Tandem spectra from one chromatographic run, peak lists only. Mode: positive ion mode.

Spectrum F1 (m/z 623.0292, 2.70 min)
[623.031, 100];[558.018, 28];[540.005, 81];[477.989, 40];[475.993, 32];[455.986, 31];[415.972, 23];[413.976, 27];[393.969, 44];[331.954, 27]

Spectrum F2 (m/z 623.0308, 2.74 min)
[623.032, 100];[558.017, 28];[540.007, 75];[477.990, 43];[475.994, 29];[455.988, 25];[415.974, 22];[413.978, 23];[393.970, 39];[331.953, 28]

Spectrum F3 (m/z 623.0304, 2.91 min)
[623.033, 100];[558.017, 33];[540.006, 85];[477.989, 44];[475.994, 32];[455.987, 31];[415.973, 23];[413.977, 34];[393.971, 44];[331.954, 26]

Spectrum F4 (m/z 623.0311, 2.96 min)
[623.033, 100];[558.017, 26];[540.006, 85];[477.990, 42];[475.994, 38];[455.988, 30];[413.977, 33];[393.971, 46];[351.960, 21];[331.954, 27]

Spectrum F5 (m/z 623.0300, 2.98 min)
[623.032, 100];[558.017, 29];[540.007, 85];[477.990, 49];[475.994, 35];[455.987, 28];[415.972, 20];[413.976, 28];[393.970, 45];[331.953, 25]

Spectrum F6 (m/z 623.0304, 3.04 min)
[623.031, 100];[558.016, 28];[540.006, 78];[477.990, 44];[475.994, 30];[455.987, 31];[413.976, 24];[393.970, 43];[351.960, 23];[331.954, 26]

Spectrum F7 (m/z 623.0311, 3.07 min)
[623.030, 100];[558.017, 29];[540.006, 74];[477.988, 48];[475.993, 39];[455.987, 35];[415.974, 24];[413.977, 31];[393.970, 43];[331.954, 29]

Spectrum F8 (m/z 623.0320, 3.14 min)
[623.032, 100];[558.016, 33];[540.007, 89];[477.990, 42];[475.994, 34];[455.987, 32];[415.972, 25];[413.977, 25];[393.970, 40];[331.953, 27]

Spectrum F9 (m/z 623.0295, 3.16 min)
[623.031, 100];[558.016, 29];[540.005, 81];[477.989, 40];[475.993, 33];[455.988, 26];[415.973, 22];[413.976, 21];[393.970, 39];[331.954, 24]

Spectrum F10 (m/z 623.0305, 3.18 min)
[623.032, 100];[558.018, 29];[540.006, 71];[477.989, 44];[475.994, 30];[455.990, 24];[415.974, 18];[413.978, 22];[393.972, 37];[331.953, 27]

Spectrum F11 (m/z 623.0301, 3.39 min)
[623.032, 100];[558.017, 27];[540.006, 81];[477.989, 46];[475.994, 29];[455.987, 29];[415.974, 22];[413.978, 28];[393.971, 53];[331.954, 35]

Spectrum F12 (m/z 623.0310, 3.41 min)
[623.032, 100];[558.016, 31];[540.006, 80];[477.990, 45];[475.993, 33];[455.988, 29];[415.972, 21];[413.977, 25];[393.971, 45];[331.954, 25]

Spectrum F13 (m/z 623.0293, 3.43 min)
[623.032, 100];[558.018, 25];[540.006, 71];[477.990, 36];[475.994, 31];[455.987, 24];[415.973, 22];[413.978, 27];[393.970, 40];[331.954, 24]

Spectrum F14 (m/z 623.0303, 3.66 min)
[623.031, 100];[558.019, 29];[540.006, 78];[477.989, 48];[475.995, 33];[455.988, 33];[415.973, 23];[413.975, 28];[393.970, 45];[331.954, 30]

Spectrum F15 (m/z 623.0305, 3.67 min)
[623.033, 100];[558.017, 33];[540.006, 83];[477.989, 48];[475.994, 37];[455.987, 29];[415.973, 25];[413.978, 26];[393.970, 51];[331.954, 30]

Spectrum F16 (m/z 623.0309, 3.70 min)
[623.032, 100];[558.016, 32];[540.005, 79];[477.989, 45];[475.993, 30];[455.987, 35];[413.976, 26];[393.970, 43];[351.960, 21];[331.953, 27]

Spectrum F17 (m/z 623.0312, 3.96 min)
[623.032, 100];[558.017, 28];[540.008, 85];[477.988, 48];[475.993, 36];[455.987, 32];[415.972, 23];[413.977, 30];[393.970, 44];[331.954, 24]

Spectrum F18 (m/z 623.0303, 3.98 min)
[623.032, 100];[558.017, 22];[540.006, 72];[477.989, 45];[475.994, 30];[455.988, 28];[415.973, 22];[413.977, 21];[393.970, 42];[331.954, 24]

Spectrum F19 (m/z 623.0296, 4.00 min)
[623.032, 100];[558.017, 25];[540.007, 78];[477.989, 41];[475.994, 29];[455.987, 26];[415.972, 21];[413.976, 27];[393.970, 49];[331.953, 28]

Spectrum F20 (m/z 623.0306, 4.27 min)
[623.031, 100];[558.015, 30];[540.006, 82];[477.989, 42];[475.995, 38];[455.987, 26];[413.976, 30];[393.971, 38];[351.959, 21];[331.954, 28]

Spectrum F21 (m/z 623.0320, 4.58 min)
[623.032, 100];[558.015, 23];[540.005, 71];[477.988, 40];[475.996, 27];[455.988, 29];[413.976, 24];[393.970, 36];[351.961, 16];[331.954, 20]

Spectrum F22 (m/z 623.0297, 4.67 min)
[623.031, 100];[558.017, 27];[540.007, 80];[477.989, 45];[475.994, 32];[455.987, 26];[415.972, 21];[413.977, 28];[393.971, 45];[331.955, 24]

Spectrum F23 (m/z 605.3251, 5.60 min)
[605.326, 100];[307.210, 5];[278.184, 3]

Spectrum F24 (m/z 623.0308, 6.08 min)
[623.031, 100];[621.319, 11];[558.016, 13];[541.008, 6];[540.007, 56];[477.988, 20];[475.994, 9];[455.988, 8];[415.973, 6];[393.972, 9]

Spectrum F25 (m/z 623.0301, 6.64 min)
[623.031, 100];[558.018, 32];[540.005, 84];[477.988, 46];[475.993, 39];[455.989, 31];[413.977, 26];[393.971, 42];[351.960, 24];[331.952, 32]

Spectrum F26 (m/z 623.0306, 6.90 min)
[623.032, 100];[558.016, 30];[540.007, 78];[477.990, 48];[475.993, 31];[455.988, 29];[415.972, 23];[413.977, 31];[393.972, 43];[331.955, 31]

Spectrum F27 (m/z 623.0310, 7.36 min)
[623.033, 100];[558.018, 34];[540.006, 82];[477.990, 59];[475.994, 36];[455.988, 26];[413.977, 28];[393.971, 47];[351.960, 24];[331.955, 32]

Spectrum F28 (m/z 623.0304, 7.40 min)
[623.031, 100];[558.019, 24];[540.006, 74];[477.990, 51];[475.995, 30];[455.988, 31];[415.972, 19];[413.977, 28];[393.971, 40];[331.955, 27]

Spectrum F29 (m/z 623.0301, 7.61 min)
[623.033, 100];[558.017, 30];[540.006, 79];[477.990, 44];[475.994, 34];[455.987, 30];[413.978, 28];[393.971, 48];[351.960, 22];[331.955, 29]

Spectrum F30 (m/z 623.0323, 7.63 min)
[623.033, 100];[558.016, 31];[540.006, 70];[477.990, 41];[475.996, 28];[455.988, 29];[415.974, 20];[413.978, 23];[393.972, 44];[331.954, 23]

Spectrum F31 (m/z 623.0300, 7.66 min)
[623.032, 100];[558.017, 34];[540.006, 90];[477.990, 46];[475.993, 33];[455.987, 29];[415.973, 23];[413.978, 28];[393.970, 48];[331.954, 28]

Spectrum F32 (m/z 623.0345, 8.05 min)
[623.032, 100];[558.017, 27];[540.006, 79];[477.990, 40];[475.993, 34];[455.986, 28];[415.974, 28];[413.977, 29];[393.971, 43];[331.954, 26]

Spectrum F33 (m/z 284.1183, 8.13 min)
[284.119, 100];[167.061, 3];[95.085, 7];[81.069, 4]

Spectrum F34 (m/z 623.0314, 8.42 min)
[623.031, 100];[558.017, 37];[540.006, 95];[477.990, 43];[475.993, 35];[455.989, 30];[413.976, 28];[393.971, 48];[331.954, 24];[289.942, 21]

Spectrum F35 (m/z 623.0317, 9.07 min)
[623.031, 100];[558.016, 24];[540.006, 74];[477.988, 38];[475.993, 33];[455.987, 27];[413.976, 27];[393.970, 38];[351.961, 20];[331.951, 26]

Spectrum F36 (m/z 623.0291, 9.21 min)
[623.031, 100];[558.015, 30];[540.004, 69];[477.990, 41];[475.993, 31];[455.987, 28];[415.974, 19];[413.977, 25];[393.970, 41];[331.953, 20]

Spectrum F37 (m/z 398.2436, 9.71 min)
[398.242, 100];[114.128, 27];[97.101, 3];[86.096, 3]

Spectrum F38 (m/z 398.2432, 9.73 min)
[398.241, 100];[114.128, 25];[97.101, 4];[86.096, 4]

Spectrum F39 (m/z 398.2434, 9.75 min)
[398.242, 100];[114.128, 32];[97.101, 6];[86.096, 4]

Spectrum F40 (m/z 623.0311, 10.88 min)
[623.032, 100];[558.017, 30];[540.007, 85];[477.989, 42];[475.995, 29];[455.987, 27];[413.978, 23];[393.970, 41];[351.959, 19];[331.954, 21]

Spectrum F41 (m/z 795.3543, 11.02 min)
[795.361, 12];[411.181, 2];[410.177, 17];[409.174, 100]

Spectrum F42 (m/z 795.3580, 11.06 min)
[795.361, 11];[411.180, 3];[410.177, 15];[409.173, 100]

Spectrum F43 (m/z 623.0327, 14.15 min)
[623.033, 100];[558.016, 31];[540.006, 77];[477.990, 35];[475.994, 24];[455.988, 25];[415.973, 22];[413.978, 24];[393.971, 39];[331.953, 25]

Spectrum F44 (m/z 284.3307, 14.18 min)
[284.331, 100];[95.085, 6];[81.070, 4]

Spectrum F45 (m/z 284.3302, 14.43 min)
[284.331, 100];[283.264, 14]

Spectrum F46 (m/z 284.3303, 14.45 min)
[284.332, 100];[95.086, 4];[81.070, 4]

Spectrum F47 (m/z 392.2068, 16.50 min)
[252.051, 13];[251.047, 100];[233.036, 4];[167.035, 4];[153.069, 7];[149.023, 27];[114.128, 3];[95.049, 3];[77.038, 3]

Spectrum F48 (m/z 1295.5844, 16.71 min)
[1295.585, 51];[1293.601, 12];[1293.100, 8];[978.440, 15];[977.938, 24];[977.435, 24];[661.295, 8];[660.288, 33];[659.286, 100];[637.304, 16]

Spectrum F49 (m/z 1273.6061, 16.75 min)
[1273.603, 65];[639.311, 6];[638.307, 29];[637.304, 100];[582.246, 12];[581.242, 38];[525.181, 3]

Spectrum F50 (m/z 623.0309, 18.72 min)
[623.032, 100];[558.017, 25];[540.007, 79];[477.990, 42];[475.994, 29];[455.987, 31];[415.974, 22];[413.977, 23];[393.970, 40];[331.955, 25]

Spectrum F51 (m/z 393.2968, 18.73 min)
[393.297, 100];[149.023, 11]

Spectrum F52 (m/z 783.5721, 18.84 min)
[414.269, 12];[413.266, 48];[395.306, 3];[394.301, 22];[393.297, 100];[301.141, 7];[281.173, 2]

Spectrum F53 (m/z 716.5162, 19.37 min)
[548.473, 2];[547.470, 6];[339.290, 9];[311.257, 3];[309.298, 5];[308.295, 26];[281.267, 17];[280.263, 100]

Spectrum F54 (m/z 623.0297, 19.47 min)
[623.032, 100];[558.015, 32];[540.006, 92];[477.989, 52];[475.994, 40];[455.987, 32];[415.972, 23];[413.977, 28];[393.971, 50];[331.953, 31]

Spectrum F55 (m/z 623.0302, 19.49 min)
[623.031, 100];[558.016, 33];[540.006, 84];[477.990, 44];[475.994, 31];[455.987, 33];[415.973, 23];[413.976, 28];[393.970, 44];[331.954, 27]

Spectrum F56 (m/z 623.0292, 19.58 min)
[623.032, 100];[558.018, 33];[540.006, 84];[477.989, 47];[475.994, 35];[455.988, 30];[415.973, 26];[413.978, 28];[393.971, 46];[331.953, 32]

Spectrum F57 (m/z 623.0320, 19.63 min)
[623.033, 100];[558.017, 28];[540.006, 69];[477.990, 36];[475.994, 29];[455.987, 25];[415.973, 20];[413.977, 24];[393.971, 37];[331.954, 23]

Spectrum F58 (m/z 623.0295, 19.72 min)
[623.032, 100];[558.017, 30];[540.006, 73];[477.989, 41];[475.994, 29];[455.989, 26];[415.973, 20];[413.978, 25];[393.971, 42];[331.955, 26]

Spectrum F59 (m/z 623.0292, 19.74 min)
[623.032, 100];[558.016, 33];[540.006, 85];[477.990, 46];[475.994, 38];[455.987, 30];[415.973, 23];[413.977, 32];[393.971, 44];[331.954, 29]

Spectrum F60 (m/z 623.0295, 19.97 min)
[623.031, 100];[558.017, 31];[540.006, 82];[477.990, 43];[475.994, 34];[455.988, 27];[415.973, 24];[413.977, 27];[393.970, 42];[331.953, 25]

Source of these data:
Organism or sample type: Pseudoalteromonas
Acquired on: impact II
Sample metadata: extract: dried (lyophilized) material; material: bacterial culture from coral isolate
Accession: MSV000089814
